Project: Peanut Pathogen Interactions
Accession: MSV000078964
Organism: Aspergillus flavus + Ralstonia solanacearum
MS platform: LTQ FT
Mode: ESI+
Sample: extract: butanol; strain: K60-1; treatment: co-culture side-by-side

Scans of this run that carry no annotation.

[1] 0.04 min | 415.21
118.95 100
126.97 12
132.95 22
151.07 4
247.03 10
251.17 5
259.08 6
277.01 17
279.15 9
295.09 43
302.08 9
326.98 6
369.18 12
397.12 9

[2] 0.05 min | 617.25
353.31 10
392.97 9
421.48 10
445.47 12
497.42 10
498.40 13
543.60 12
544.80 11
557.11 16
558.33 10
559.22 12
570.26 17
571.24 18
572.38 30
578.41 11
580.28 10
581.24 11
588.30 17
598.23 100
599.33 31
600.33 22
607.60 19

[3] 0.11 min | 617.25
435.37 16
449.93 13
497.35 30
531.10 14
548.95 13
556.13 17
557.04 31
558.21 14
559.26 15
560.32 14
570.28 23
571.36 25
572.37 50
573.26 16
574.15 13
578.40 22
580.27 15
587.48 13
588.42 19
598.25 100
599.16 51
600.44 19

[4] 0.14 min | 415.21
118.93 100
126.97 11
132.93 23
150.99 6
246.99 9
251.14 4
259.06 4
277.13 17
279.15 9
294.99 49
327.04 4
397.16 6

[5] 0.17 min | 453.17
303.20 12
304.03 25
318.03 11
319.11 27
337.14 10
353.18 13
371.41 13
379.16 24
389.24 9
392.27 13
396.53 10
406.71 11
407.34 9
408.33 15
409.26 12
417.26 10
420.52 28
421.43 30
422.39 17
427.51 10
434.19 45
435.22 100

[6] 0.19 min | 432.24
312.24 41
313.20 30
341.07 20
342.16 26
342.97 45
344.07 100
347.06 32
360.52 21
361.66 22
371.26 53
372.02 49
373.96 32
374.88 22
385.54 28
387.67 24
388.64 21
389.52 25
395.39 24
413.37 30
414.10 100
415.18 26
417.10 20

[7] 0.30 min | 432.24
330.43 8
342.02 12
342.92 47
344.02 100
346.97 25
348.07 8
359.90 8
361.73 18
364.87 17
371.22 31
371.85 20
373.61 20
374.70 8
382.84 8
385.38 9
386.19 8
387.21 13
388.10 9
403.23 13
413.33 19
414.02 49
418.01 8

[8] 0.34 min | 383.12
201.09 18
283.02 33
284.98 23
297.03 32
299.20 26
303.19 16
309.17 25
311.13 27
314.85 75
323.12 100
324.87 63
327.06 57
335.02 43
337.10 62
339.27 48
340.90 49
352.89 25
355.16 47
364.34 20
364.95 96
367.16 34
382.86 32

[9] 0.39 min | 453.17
210.09 15
228.00 15
229.04 15
250.11 14
303.09 38
319.21 40
322.48 16
331.01 16
371.46 16
379.28 28
385.38 18
392.58 19
393.24 18
406.21 18
407.33 19
411.10 17
417.27 18
420.60 32
421.47 24
431.33 14
434.41 40
435.29 100

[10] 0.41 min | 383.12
228.95 17
249.04 17
256.80 17
267.07 26
296.95 21
299.13 20
301.04 22
311.06 44
314.90 100
317.06 18
323.11 87
325.01 82
326.98 68
337.14 85
339.26 31
340.29 17
341.01 25
346.82 19
355.03 85
364.39 30
365.12 92
382.91 36

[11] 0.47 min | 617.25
418.98 20
455.09 37
483.17 19
497.38 61
499.42 69
529.21 23
533.00 26
537.41 22
549.91 23
550.95 18
555.26 35
558.08 31
559.16 25
561.17 21
571.43 45
573.29 43
575.33 23
588.12 18
589.17 26
599.30 100
600.14 59
601.03 62

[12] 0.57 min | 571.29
420.17 33
436.20 17
438.29 21
451.07 13
457.13 14
480.87 17
492.60 15
508.10 15
510.42 25
511.09 59
513.10 25
514.14 14
523.96 19
524.82 14
526.54 21
528.56 15
535.05 18
538.38 15
541.28 21
552.25 100
553.07 94
554.18 44

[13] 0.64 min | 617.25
349.26 20
419.20 40
421.25 25
435.36 24
453.22 23
455.24 40
497.39 52
499.39 64
531.49 25
555.20 31
557.28 28
558.04 29
571.30 42
572.26 20
573.22 40
575.32 24
581.18 21
588.10 20
599.22 100
600.18 58
601.16 38
617.49 53

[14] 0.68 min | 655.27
375.13 19
513.33 21
514.27 20
534.25 18
553.36 15
554.31 34
568.20 13
586.02 17
586.93 16
594.12 14
594.95 25
596.45 12
597.30 12
598.25 19
599.25 16
608.98 32
610.31 21
611.25 21
619.04 13
636.32 100
637.31 56
638.37 19

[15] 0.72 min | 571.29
431.23 12
437.20 17
451.05 18
453.04 18
459.13 12
481.15 10
484.92 12
485.98 9
497.18 10
498.35 12
499.16 9
502.88 40
510.92 40
513.16 14
525.14 31
526.17 14
527.14 20
535.00 19
540.97 23
552.26 38
553.16 100
554.18 35

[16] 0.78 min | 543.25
215.01 12
374.89 32
409.02 20
422.96 12
453.06 31
455.21 17
463.24 20
474.95 32
482.89 51
485.10 18
486.13 11
496.75 24
498.26 11
499.23 21
501.32 12
507.34 50
508.26 12
513.05 13
514.37 10
524.31 32
525.13 100
526.29 13

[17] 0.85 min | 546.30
294.94 5
323.31 5
349.22 5
415.04 100
457.25 5
471.13 4
472.38 25
473.31 6
486.20 6
487.37 7
501.39 4
502.32 5
503.37 13
508.33 4
527.32 11
528.29 15
529.19 17

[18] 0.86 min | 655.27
357.14 13
514.32 13
534.24 17
535.01 11
553.29 12
554.37 15
570.13 13
586.93 16
594.39 18
595.11 25
596.43 12
598.16 17
599.26 13
609.01 20
610.25 14
611.24 15
619.21 15
625.23 12
636.45 100
637.35 39
638.16 24
655.66 18

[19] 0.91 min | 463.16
199.03 14
215.08 11
243.07 6
269.25 6
328.10 12
329.19 31
337.11 100
377.15 19
419.23 6
444.23 7
445.15 5

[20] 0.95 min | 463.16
199.08 14
215.00 7
229.09 5
269.22 6
328.04 12
329.07 34
337.12 100
377.19 21
419.26 6
444.17 6
445.12 5

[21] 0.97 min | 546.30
295.03 9
323.26 9
375.08 11
377.00 5
406.38 12
407.46 5
415.18 100
426.16 6
457.24 8
471.32 4
472.35 56
473.33 9
485.87 9
487.23 9
501.24 7
502.07 6
503.19 20
507.48 8
513.39 8
527.33 17
528.20 20
529.30 12

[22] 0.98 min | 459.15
235.05 19
325.02 19
370.12 8
377.19 10
381.28 23
382.22 6
391.08 10
398.41 27
399.25 100
400.29 15
412.19 10
413.07 10
414.34 6
415.30 10
417.25 6
420.26 17
429.08 8
430.18 6
440.27 37
441.15 41
442.13 7
458.82 10

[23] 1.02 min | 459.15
235.10 14
325.06 12
377.31 10
381.29 23
382.27 4
385.17 6
391.00 11
398.39 23
399.27 100
400.29 15
412.24 4
413.10 8
414.32 6
415.18 10
417.29 9
420.24 9
427.27 4
440.34 29
441.14 32
442.11 5

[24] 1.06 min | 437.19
303.06 51
304.09 100
305.15 15
378.17 4
380.33 4
408.17 13

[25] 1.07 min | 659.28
244.18 100
245.16 15
375.19 46
376.33 20
437.15 11
479.11 13
525.09 11
539.14 10
590.15 16
591.09 21
598.21 22
599.12 31
600.88 11
612.07 13
613.16 28
614.27 22
615.24 15
616.29 14
628.48 16
640.20 37
641.17 65
642.18 14

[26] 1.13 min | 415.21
118.95 100
120.05 66
126.94 15
133.02 20
133.99 8
151.05 9
246.82 9
248.02 10
271.23 8
276.93 11
278.04 17
279.25 8
295.18 27
296.03 45
327.15 11
328.05 20
355.88 7
370.18 11
373.20 12
397.27 37
398.14 51
399.06 16

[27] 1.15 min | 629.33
331.07 7
375.14 10
409.21 8
507.33 7
509.07 10
543.82 7
560.46 8
561.14 8
562.03 8
568.38 10
569.06 15
573.16 8
582.27 7
583.15 17
584.24 8
585.20 11
586.19 10
591.23 8
592.16 7
592.77 7
598.64 12
611.19 100

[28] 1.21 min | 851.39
437.16 100
509.04 21
527.16 31
595.34 57
596.42 17
671.11 40
672.18 15
679.43 17
689.12 44
690.17 30
765.78 11
791.17 50
792.16 40
793.25 14
808.58 19
809.54 19
810.52 12
821.46 16
833.36 33
834.24 38
835.07 16
851.56 46

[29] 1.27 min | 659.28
244.21 77
245.35 14
375.23 100
376.23 61
420.98 14
525.16 15
570.47 16
573.10 16
590.17 16
591.04 31
598.25 28
599.06 32
613.30 25
614.26 43
615.38 40
616.56 16
628.82 15
630.04 14
639.79 14
640.53 82
641.33 42
642.12 34

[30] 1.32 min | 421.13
153.13 11
154.99 10
227.07 10
243.15 10
286.14 19
287.18 100
293.25 40
294.13 33
321.05 49
352.97 18
360.79 14
362.86 19
375.13 27
376.35 9
377.10 11
378.94 10
391.02 10
392.89 17
402.29 32
403.11 51
404.43 9
420.84 14
